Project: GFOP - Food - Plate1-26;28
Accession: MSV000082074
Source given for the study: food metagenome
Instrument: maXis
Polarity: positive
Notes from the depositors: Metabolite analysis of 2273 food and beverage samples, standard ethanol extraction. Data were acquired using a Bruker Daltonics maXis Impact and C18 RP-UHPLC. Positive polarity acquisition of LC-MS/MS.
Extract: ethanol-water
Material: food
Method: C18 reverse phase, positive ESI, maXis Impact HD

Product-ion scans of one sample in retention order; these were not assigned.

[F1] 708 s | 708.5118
-----
    439.2023   10%
    495.2668   63%
    496.2695   19%
    551.3307   98%
    552.3331   33%
    553.3334   7%
    607.3945   100%
    608.3990   36%
    609.4028   7%
    663.4550   84%
    664.4579   44%
    665.4611   11%
    667.4534   11%
    667.7870   13%
    686.8007   11%
    687.1409   10%
    706.4769   7%
    708.5162   8%
-----

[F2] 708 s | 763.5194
-----
    101.0713   100%
    102.0730   6%
    457.2330   3%
    667.4585   4%
    667.7897   5%
    668.1204   5%
    747.5037   5%
    761.2523   5%
    761.5112   14%
    761.7618   10%
    761.8541   6%
    762.0082   7%
    763.5178   5%
-----

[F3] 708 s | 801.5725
-----
    117.0927   49%
    157.1015   56%
    175.1339   49%
    186.1226   76%
    409.2661   100%
    438.2932   85%
    447.2976   92%
    467.3069   56%
    496.3313   72%
    496.8314   72%
    505.3331   63%
    525.3531   92%
    554.3658   62%
    621.4189   53%
    667.4448   50%
    679.4631   49%
    737.4996   66%
    795.5444   50%
-----

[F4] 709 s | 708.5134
-----
    439.2057   16%
    495.2671   88%
    496.2703   23%
    551.3301   92%
    552.3340   38%
    607.3921   100%
    608.3976   48%
    609.3979   11%
    663.4537   80%
    664.4575   40%
    665.4561   9%
    667.4534   12%
    667.7914   12%
    686.8020   22%
    687.1356   23%
    687.4728   15%
    706.9824   9%
    708.5065   10%
-----

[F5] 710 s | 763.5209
-----
    101.0711   100%
    177.1200   6%
    457.2379   7%
    667.4567   9%
    668.1245   5%
    686.7941   6%
    724.9760   6%
    738.8333   6%
    742.8389   7%
    747.2396   8%
    747.5047   8%
    760.4885   13%
    761.1965   7%
    761.2714   11%
    761.5115   29%
    761.7619   28%
    761.8544   16%
    762.0133   14%
-----

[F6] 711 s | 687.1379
-----
    117.0912   2%
    186.1237   2%
    380.2477   3%
    389.2544   3%
    409.2702   3%
    438.2914   4%
    438.7951   2%
    447.2964   2%
    467.3111   3%
    496.3304   4%
    505.3344   3%
    621.4193   2%
    667.4586   5%
    667.7903   4%
    668.1247   2%
    679.4643   3%
    685.4382   26%
    687.1367   100%
-----

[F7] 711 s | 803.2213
-----
    117.0920   3%
    175.1329   3%
    186.1253   2%
    313.1968   2%
    380.2493   3%
    409.2684   3%
    409.7690   2%
    438.2879   4%
    447.2926   2%
    467.3108   4%
    496.3288   5%
    496.8329   2%
    525.3509   3%
    554.3709   4%
    554.8796   3%
    801.2047   3%
    801.5440   4%
    803.2213   100%
-----

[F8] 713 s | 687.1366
-----
    117.0924   2%
    351.2278   1%
    380.2489   2%
    389.2536   2%
    409.2702   3%
    438.2883   3%
    438.7936   1%
    447.2935   3%
    467.3104   3%
    496.3287   2%
    505.3358   2%
    525.3528   1%
    563.3762   2%
    621.4189   2%
    667.7891   1%
    679.4633   3%
    685.4393   7%
    687.1377   100%
-----

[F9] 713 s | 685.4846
-----
    186.1239   39%
    351.2282   39%
    380.2474   64%
    389.2531   81%
    409.2660   71%
    438.2889   100%
    438.7925   42%
    447.2937   76%
    467.3107   73%
    467.8073   36%
    496.3336   61%
    496.8354   42%
    505.3368   75%
    525.3546   38%
    563.3743   54%
    621.4216   52%
    679.4632   61%
    680.4699   32%
-----

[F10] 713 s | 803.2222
-----
    117.0928   2%
    186.1260   3%
    380.2474   3%
    409.2670   4%
    409.7715   2%
    438.2898   4%
    447.2963   3%
    467.3078   4%
    496.3333   4%
    525.3501   4%
    554.3716   3%
    583.3931   3%
    621.4213   2%
    737.5043   3%
    800.8688   2%
    801.2120   4%
    801.5419   4%
    803.2213   100%
-----

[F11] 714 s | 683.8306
-----
    117.0919   45%
    351.2272   44%
    380.2474   77%
    389.2522   71%
    409.2675   96%
    409.7705   58%
    438.2891   71%
    438.7897   54%
    447.2950   87%
    467.3118   100%
    467.8111   46%
    496.3309   71%
    496.8321   47%
    505.3338   70%
    525.3536   77%
    563.3781   69%
    621.4211   89%
    679.4611   80%
-----

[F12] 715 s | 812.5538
-----
    87.0452   3%
    175.1323   3%
    409.2639   3%
    447.2936   3%
    448.2937   2%
    496.3333   3%
    641.4343   3%
    686.8065   3%
    687.1439   3%
    687.4706   5%
    772.7692   3%
    786.5402   3%
    809.2217   3%
    809.5627   5%
    810.0593   4%
    810.5714   4%
    810.8879   3%
    812.5527   100%
-----

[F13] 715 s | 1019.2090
-----
    99.0804   2%
    117.0943   2%
    175.1352   4%
    186.1302   2%
    389.2544   2%
    447.2913   2%
    505.3365   2%
    563.3730   3%
    621.4196   2%
    679.4683   4%
    737.5056   4%
    738.5058   2%
    795.5510   4%
    796.5532   2%
    853.5873   2%
    969.6691   2%
    1017.6832   12%
    1019.2080   100%
-----

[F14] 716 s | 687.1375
-----
    351.2272   1%
    380.2480   2%
    389.2518   2%
    409.2677   3%
    409.7690   1%
    438.2893   3%
    438.7916   1%
    447.2947   2%
    467.3099   2%
    467.8127   1%
    496.3288   2%
    505.3384   2%
    554.3707   1%
    563.3782   2%
    621.4200   2%
    679.4621   2%
    685.4376   1%
    687.1375   100%
-----

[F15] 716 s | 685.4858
-----
    380.2456   46%
    389.2545   58%
    409.2675   63%
    409.7698   37%
    438.2885   100%
    438.7926   31%
    447.2924   66%
    467.3101   82%
    467.8127   34%
    496.3312   59%
    496.8313   32%
    505.3357   67%
    525.3523   38%
    525.8535   29%
    563.3789   54%
    621.4172   55%
    679.4626   58%
    680.4633   29%
-----

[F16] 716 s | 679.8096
-----
    117.0903   37%
    175.1348   34%
    380.2464   66%
    389.2518   46%
    409.2672   83%
    409.7686   50%
    438.2879   100%
    438.7914   52%
    447.2932   67%
    467.3077   78%
    496.3306   69%
    496.8341   35%
    505.3351   57%
    525.3498   47%
    525.8510   30%
    554.3764   34%
    563.3778   46%
    621.4191   47%
-----

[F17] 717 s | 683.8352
-----
    380.2475   54%
    389.2518   68%
    409.2687   83%
    409.7688   40%
    438.2877   100%
    438.7926   38%
    447.2948   90%
    467.3111   92%
    467.8112   42%
    496.3310   77%
    496.8349   46%
    505.3362   81%
    525.3516   59%
    525.8539   39%
    554.3734   38%
    563.3796   67%
    621.4206   71%
    679.4642   76%
-----

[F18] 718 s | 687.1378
-----
    117.0909   1%
    351.2267   1%
    380.2482   2%
    389.2526   2%
    409.2680   2%
    438.2892   3%
    438.7904   1%
    447.2948   2%
    467.3096   2%
    467.8132   1%
    496.3317   2%
    496.8345   1%
    505.3354   2%
    525.3525   1%
    563.3810   2%
    621.4225   2%
    679.4611   2%
    687.1376   100%
-----

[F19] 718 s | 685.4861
-----
    117.0917   40%
    380.2481   59%
    389.2528   65%
    409.2681   94%
    409.7693   41%
    438.2874   94%
    438.7911   44%
    447.2939   88%
    467.3099   100%
    467.8127   44%
    496.3326   68%
    496.8327   42%
    505.3348   71%
    525.3508   58%
    525.8530   38%
    563.3795   63%
    621.4205   84%
    679.4631   88%
-----

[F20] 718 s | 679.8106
-----
    117.0927   45%
    351.2253   38%
    380.2483   74%
    389.2534   62%
    409.2693   94%
    409.7690   40%
    438.2905   100%
    438.7896   46%
    447.2946   80%
    467.3122   76%
    467.8110   40%
    496.3295   71%
    496.8330   34%
    505.3347   58%
    525.3508   44%
    554.3686   43%
    563.3771   32%
    621.4187   43%
-----

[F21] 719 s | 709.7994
-----
    686.8032   87%
    687.1379   100%
    687.4714   76%
    687.8096   38%
    688.1438   14%
    688.4722   5%
    706.1508   5%
    706.4814   7%
    706.8165   4%
    708.1440   3%
-----

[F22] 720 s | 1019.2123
-----
    99.0816   2%
    117.0918   2%
    389.2503   2%
    447.2989   2%
    505.3424   2%
    563.3694   2%
    621.4150   3%
    679.4623   3%
    737.5051   3%
    795.5482   3%
    853.5937   2%
    854.5889   1%
    911.6275   2%
    1016.2228   2%
    1016.7288   2%
    1017.2266   1%
    1017.6773   2%
    1019.2105   100%
-----

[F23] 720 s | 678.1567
-----
    117.0915   39%
    313.1987   29%
    351.2265   33%
    380.2481   55%
    389.2525   63%
    409.2705   97%
    409.7678   36%
    438.2880   93%
    438.7924   38%
    447.2953   57%
    467.3110   100%
    467.8127   45%
    496.3320   67%
    496.8342   42%
    505.3369   52%
    525.3506   47%
    554.3723   28%
    583.3936   32%
-----

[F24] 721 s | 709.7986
-----
    309.2806   3%
    641.5138   3%
    686.8023   79%
    687.1369   100%
    687.4702   70%
    687.8060   25%
    688.1378   12%
    688.4801   4%
    706.1487   6%
    706.4794   10%
    706.8160   7%
    708.1521   5%
-----

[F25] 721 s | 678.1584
-----
    117.0910   50%
    351.2249   36%
    380.2481   70%
    389.2525   60%
    409.2681   86%
    438.2885   100%
    438.7914   51%
    447.2933   70%
    467.3097   94%
    467.8116   46%
    496.3329   77%
    496.8334   32%
    505.3353   48%
    525.3497   50%
    525.8550   34%
    554.3732   41%
    563.3776   32%
    621.4224   39%
-----

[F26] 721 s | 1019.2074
-----
    99.0816   2%
    117.0922   2%
    175.1355   2%
    186.1242   2%
    447.2921   2%
    505.3373   2%
    563.3767   2%
    621.4236   2%
    679.4627   2%
    680.4645   2%
    737.5052   3%
    795.5486   2%
    853.5858   2%
    854.5956   1%
    911.6392   1%
    1016.7317   2%
    1017.6714   1%
    1019.2099   100%
-----

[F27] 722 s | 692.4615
-----
    447.2949   13%
    525.3549   10%
    575.5021   12%
    576.5096   9%
    597.4902   19%
    679.4646   9%
    687.4645   11%
    687.7976   16%
    688.1415   12%
    688.4720   24%
    688.8078   63%
    689.1409   24%
    689.4791   16%
    689.8095   22%
    690.1411   19%
    690.4723   38%
    690.8098   15%
    692.4639   100%
-----

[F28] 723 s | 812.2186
-----
    117.0921   4%
    175.1335   4%
    258.1611   4%
    417.2523   6%
    475.2904   5%
    496.3279   4%
    539.3462   3%
    641.5117   4%
    670.9616   4%
    686.8091   10%
    687.1373   6%
    687.4700   8%
    808.5429   4%
    809.0364   4%
    809.5577   10%
    810.2178   4%
    810.5598   7%
    812.2147   100%
-----

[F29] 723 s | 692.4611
-----
    115.0764   11%
    371.2367   13%
    563.3806   13%
    575.4998   12%
    597.4899   11%
    621.4189   12%
    679.4637   17%
    687.8074   22%
    688.1514   11%
    688.4768   24%
    688.8065   93%
    689.1454   28%
    689.4662   35%
    689.8322   11%
    690.1382   42%
    690.4635   36%
    690.8062   44%
    692.4656   100%
-----

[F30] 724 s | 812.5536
-----
    87.0447   4%
    157.1184   3%
    417.2485   4%
    438.2888   4%
    467.3037   3%
    475.2932   3%
    533.3303   3%
    583.3983   3%
    686.7992   6%
    687.1405   6%
    687.4681   6%
    809.2222   4%
    809.2844   3%
    809.5591   5%
    810.2140   3%
    810.5467   6%
    810.8841   3%
    812.5516   100%
-----

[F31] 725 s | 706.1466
-----
    309.2775   4%
    380.2434   4%
    389.2516   3%
    686.8028   89%
    687.1354   100%
    687.4727   53%
    687.8047   24%
    688.1378   10%
    702.9735   19%
    703.2255   35%
    703.4770   25%
    703.7211   13%
    703.9763   11%
    704.4784   5%
    706.1460   72%
-----

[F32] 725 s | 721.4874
-----
    157.1052   6%
    186.1222   6%
    380.2528   8%
    409.2661   6%
    438.2902   8%
    467.3131   6%
    505.3435   6%
    621.4866   6%
    679.4586   6%
    685.4333   7%
    686.7956   6%
    702.9707   7%
    703.2311   9%
    718.4727   8%
    718.8312   6%
    719.1621   10%
    719.4390   8%
    721.4922   100%
-----

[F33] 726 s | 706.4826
-----
    389.2505   4%
    409.2658   4%
    447.2907   4%
    467.3107   5%
    505.3367   5%
    686.8022   82%
    687.1374   76%
    687.4720   45%
    687.8048   21%
    688.1431   7%
    702.9740   10%
    703.2249   22%
    703.4756   18%
    703.7236   12%
    703.9782   7%
    704.1442   4%
    704.4803   5%
    706.4829   100%
-----

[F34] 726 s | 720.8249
-----
    380.2451   5%
    389.2497   8%
    409.2668   5%
    438.3020   6%
    447.2907   6%
    467.3065   5%
    496.3276   6%
    601.5245   5%
    602.5184   5%
    621.4880   6%
    623.5068   5%
    698.8112   5%
    717.4359   11%
    717.4903   7%
    717.7213   6%
    718.4699   9%
    718.8096   9%
    720.8248   100%
-----

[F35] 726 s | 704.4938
-----
    115.0765   11%
    389.2537   12%
    409.2630   11%
    438.2887   11%
    438.7863   11%
    447.2912   21%
    496.3304   9%
    505.3314   15%
    510.8242   9%
    554.3756   11%
    621.4101   10%
    679.4626   14%
    686.8043   97%
    687.1364   100%
    687.4711   56%
    687.8094   17%
    690.4628   9%
    702.9722   62%
-----

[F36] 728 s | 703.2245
-----
    117.0925   17%
    389.2522   19%
    409.2662   36%
    438.2862   23%
    438.7887   20%
    447.2932   21%
    467.3108   32%
    496.3311   33%
    525.3593   18%
    525.8555   20%
    554.3736   21%
    563.3800   25%
    621.4177   21%
    679.4615   26%
    686.8040   22%
    687.4683   17%
    699.8188   17%
    703.2231   100%
-----

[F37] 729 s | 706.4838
-----
    380.2466   3%
    389.2504   2%
    409.2666   4%
    438.2899   5%
    447.2932   3%
    467.3102   3%
    496.3319   3%
    679.4592   2%
    686.8044   9%
    687.1357   10%
    687.4724   5%
    687.8020   3%
    702.9745   4%
    703.2227   6%
    703.4733   6%
    703.7286   2%
    703.9734   2%
    706.4829   100%
-----

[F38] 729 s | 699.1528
-----
    186.1256   25%
    233.1736   25%
    313.2014   23%
    351.2254   22%
    389.2500   25%
    409.2700   42%
    409.7669   25%
    438.2918   37%
    447.2947   42%
    467.3132   38%
    496.3304   45%
    496.8385   22%
    525.3481   27%
    563.3759   25%
    696.1288   31%
    696.4698   87%
    696.8036   43%
    699.1497   100%
-----

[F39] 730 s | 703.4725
-----
    117.0919   38%
    380.2473   48%
    389.2494   30%
    409.2710   59%
    438.2902   55%
    438.7893   31%
    447.2957   73%
    467.3122   81%
    496.3301   45%
    505.3369   37%
    525.3532   39%
    525.8541   27%
    563.3771   46%
    621.4124   36%
    679.4630   50%
    686.7981   41%
    687.1340   27%
    703.4777   100%
-----

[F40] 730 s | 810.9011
-----
    117.0902   59%
    175.1364   40%
    177.1196   34%
    423.2622   49%
    438.2897   43%
    452.2790   34%
    475.2885   34%
    641.5063   45%
    687.1351   39%
    706.1493   38%
    795.5446   39%
    807.2010   32%
    808.2118   56%
    808.5379   70%
    808.7899   39%
    808.8771   57%
    809.0430   73%
    809.2907   100%
-----

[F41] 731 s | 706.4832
-----
    117.0914   2%
    380.2458   2%
    389.2523   2%
    409.2697   3%
    438.2883   4%
    438.7908   2%
    447.2939   3%
    467.3098   3%
    496.3292   2%
    525.3522   2%
    679.4631   3%
    686.8044   3%
    687.1389   2%
    702.9741   2%
    703.2262   4%
    703.4750   4%
    703.7262   2%
    706.4840   100%
-----

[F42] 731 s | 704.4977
-----
    117.0902   37%
    380.2437   39%
    389.2519   48%
    409.2697   61%
    438.2892   58%
    438.7881   30%
    447.2967   59%
    467.3125   62%
    467.8153   44%
    496.3314   69%
    496.8315   32%
    505.3364   53%
    525.3529   41%
    621.4189   36%
    679.4606   47%
    680.4625   32%
    686.8054   48%
    702.9739   100%
-----

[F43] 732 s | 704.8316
-----
    175.1343   33%
    380.2462   33%
    389.2546   57%
    409.2672   63%
    438.2881   83%
    438.7917   41%
    447.2944   65%
    467.3116   65%
    467.8122   47%
    496.3331   52%
    496.8302   35%
    505.3340   39%
    525.3525   48%
    563.3778   51%
    621.4164   40%
    679.4607   66%
    702.9716   61%
    703.2235   100%
-----

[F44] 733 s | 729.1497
-----
    685.4393   12%
    686.4456   8%
    686.7946   4%
    691.4641   4%
    705.4760   4%
    706.1483   77%
    706.4852   100%
    706.8157   63%
    707.1508   35%
    707.4929   12%
    707.8162   5%
    714.2366   4%
    725.4766   8%
    725.7347   5%
    725.9799   5%
    727.4794   10%
-----

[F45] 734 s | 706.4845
-----
    351.2251   2%
    380.2474   2%
    389.2511   2%
    409.2673   3%
    438.2893   3%
    438.7927   2%
    447.2929   3%
    467.3098   3%
    496.3308   3%
    505.3359   2%
    525.3516   2%
    554.3718   1%
    563.3755   2%
    621.4211   2%
    679.4606   2%
    703.2192   1%
    703.4722   2%
    706.4844   100%
-----

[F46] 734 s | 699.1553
-----
    117.0923   39%
    175.1326   33%
    351.2257   31%
    380.2472   44%
    389.2494   50%
    409.2684   77%
    409.7692   37%
    438.2879   84%
    438.7881   36%
    447.2943   61%
    467.3111   100%
    496.3292   64%
    505.3364   47%
    525.3523   34%
    563.3775   33%
    621.4210   45%
    679.4596   47%
    699.1549   35%
-----

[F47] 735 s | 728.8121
-----
    685.4412   6%
    706.1495   82%
    706.4830   100%
    706.8186   58%
    707.1525   31%
    707.4887   9%
    707.8161   4%
    725.2311   6%
    725.4848   8%
    725.7363   4%
    725.8248   4%
    725.9824   3%
-----

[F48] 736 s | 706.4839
-----
    380.2468   2%
    389.2514   2%
    409.2683   3%
    409.7693   1%
    438.2888   3%
    438.7906   2%
    447.2938   2%
    467.3099   3%
    467.8123   1%
    496.3303   3%
    496.8313   1%
    505.3356   2%
    525.3506   2%
    554.3734   1%
    563.3777   1%
    621.4224   2%
    679.4621   2%
    706.4842   100%
-----

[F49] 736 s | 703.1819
-----
    380.2481   60%
    389.2518   58%
    409.2681   93%
    409.7687   38%
    438.2878   100%
    438.7899   49%
    447.2930   85%
    467.3100   94%
    467.8130   44%
    496.3305   79%
    496.8328   48%
    505.3357   55%
    525.3520   75%
    554.3735   37%
    563.3772   52%
    583.3934   38%
    621.4203   66%
    679.4646   65%
-----

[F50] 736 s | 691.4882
-----
    108.0871   51%
    117.0904   27%
    137.1068   37%
    157.1205   47%
    175.1337   46%
    447.2925   40%
    505.3333   37%
    563.3712   26%
    575.5030   44%
    621.4178   29%
    687.4622   26%
    687.8063   100%
    688.1376   26%
    688.4702   96%
    688.8194   27%
    688.9731   28%
    689.4618   30%
    689.8139   36%
-----

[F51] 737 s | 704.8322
-----
    380.2481   64%
    389.2516   72%
    409.2687   85%
    438.2887   100%
    438.7909   47%
    447.2938   75%
    467.3097   90%
    467.8125   51%
    496.3307   80%
    496.8333   40%
    505.3347   67%
    525.3521   55%
    554.3735   44%
    563.3765   52%
    621.4183   73%
    679.4612   87%
    702.9742   40%
    703.2226   41%
-----

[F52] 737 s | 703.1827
-----
    351.2269   37%
    380.2472   69%
    389.2537   66%
    409.2685   93%
    438.2881   100%
    438.7903   45%
    447.2948   84%
    467.3101   97%
    467.8118   45%
    496.3298   98%
    496.8333   53%
    505.3348   59%
    525.3530   73%
    525.8518   37%
    554.3743   45%
    563.3784   65%
    621.4222   59%
    679.4598   73%
-----

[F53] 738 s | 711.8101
-----
    157.1204   15%
    389.2495   17%
    686.8018   25%
    687.1461   17%
    692.2181   17%
    707.1614   18%
    707.4866   15%
    707.8245   47%
    708.1536   100%
    708.4911   36%
    708.8222   38%
    709.1512   25%
    709.4870   32%
    709.8144   31%
    709.9801   53%
    710.1497   21%
    710.2266   38%
    711.8072   83%
-----

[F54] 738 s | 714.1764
-----
    342.2189   13%
    380.2438   14%
    389.2462   13%
    409.2653   14%
    447.2922   27%
    505.3335   26%
    621.4244   20%
    670.9666   12%
    679.4680   17%
    710.4771   13%
    710.7219   20%
    710.9794   26%
    711.4774   100%
    711.7268   16%
    711.8092   97%
    712.0817   16%
    712.1399   62%
    712.4716   61%
-----

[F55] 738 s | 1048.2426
-----
    99.0802   2%
    117.0917   2%
    175.1346   3%
    186.1242   2%
    233.1755   2%
    563.3718   2%
    621.4257   2%
    679.4672   3%
    706.4894   3%
    737.5032   4%
    795.5596   2%
    796.5516   2%
    853.5936   2%
    854.5895   2%
    911.6265   2%
    969.6654   1%
    1046.2524   2%
    1048.2303   100%
-----

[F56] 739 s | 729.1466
-----
    685.4476   4%
    706.1504   75%
    706.4827   100%
    706.8206   62%
    707.1534   33%
    707.4868   13%
    707.8190   4%
    725.4904   7%
    725.8302   5%
    726.4980   3%
-----

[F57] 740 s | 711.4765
-----
    679.4673   3%
    691.9673   4%
    692.2248   3%
    692.4672   5%
    706.8155   5%
    707.1531   8%
    707.4868   33%
    707.8210   100%
    708.1564   38%
    708.4890   18%
    708.8253   7%
    709.4734   3%
    709.8201   5%
    711.4744   17%
-----

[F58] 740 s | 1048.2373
-----
    117.0941   3%
    157.1198   2%
    175.1359   2%
    233.1756   2%
    389.2447   2%
    447.2898   2%
    505.3349   3%
    506.3164   2%
    563.3783   2%
    621.4244   3%
    737.5082   4%
    795.5530   3%
    853.5940   2%
    854.5861   1%
    911.6194   3%
    1045.2804   2%
    1045.7462   1%
    1048.2339   100%
-----

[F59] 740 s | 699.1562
-----
    117.0910   44%
    351.2261   35%
    380.2462   67%
    389.2505   56%
    409.2683   95%
    409.7695   38%
    438.2879   97%
    438.7905   37%
    447.2936   64%
    467.3113   100%
    467.8129   53%
    496.3307   75%
    496.8347   32%
    505.3353   54%
    525.3516   58%
    554.3715   38%
    621.4224   36%
    679.4614   45%
-----

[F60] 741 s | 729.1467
-----
    706.1511   83%
    706.4838   100%
    706.8183   67%
    707.1527   38%
    707.4856   11%
    707.8255   3%
    725.4890   9%
    725.8275   11%
    726.1648   8%
    726.5016   4%
-----
